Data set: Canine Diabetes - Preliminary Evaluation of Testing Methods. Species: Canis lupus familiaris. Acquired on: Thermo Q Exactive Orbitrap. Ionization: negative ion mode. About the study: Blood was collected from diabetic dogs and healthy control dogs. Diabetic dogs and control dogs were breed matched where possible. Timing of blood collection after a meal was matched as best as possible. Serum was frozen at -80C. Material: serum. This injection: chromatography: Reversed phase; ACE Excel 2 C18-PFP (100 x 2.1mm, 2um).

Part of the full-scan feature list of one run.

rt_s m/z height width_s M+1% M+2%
646 197.963 8.5e4 51 - -
646 437.215 7.5e4 4 - -
646 239.129 4.8e4 7 - -
646 128.960 4.3e4 84 - -
647 146.939 4.2e5 186 2 -
647 197.021 4.2e4 51 - -
648 498.290 1.2e5 5 38 -
648 351.218 3.1e4 4 - -
649 249.023 1.3e5 6 14 -
649 241.144 3.2e4 9 - -
649 300.902 3.1e4 81 - -
649 170.944 6.9e4 85 - -
650 265.017 1.0e5 6 - -
650 169.087 7.1e4 4 - -
650 324.903 4.0e4 5 - -
651 164.084 3.6e4 3 - -
652 315.117 3.7e5 4 11 -
652 276.145 2.7e5 2 - -
652 266.116 1.2e5 4 - -
652 84.081 1.1e5 3 - -
652 265.108 8.9e4 3 - -
652 251.126 8.6e4 2 - -
652 172.868 5.0e4 143 - -
652 259.118 4.5e4 3 - -
653 290.095 1.7e5 4 - -
653 157.064 1.4e5 4 - -
653 376.069 1.4e5 3 - -
653 326.127 1.2e5 4 - -
653 428.085 1.2e5 3 - -
653 328.116 7.2e4 3 - -
653 356.086 6.0e4 3 - -
653 434.102 5.9e4 3 - -
653 350.069 5.5e4 3 - -
653 431.228 4.3e4 3 - -
654 187.134 1.5e5 4 - -
654 180.900 1.0e5 85 - -
654 102.949 6.6e4 199 - -
654 489.104 4.1e4 7 - -
654 263.002 5.2e4 10 - -
654 144.943 3.1e4 118 - -
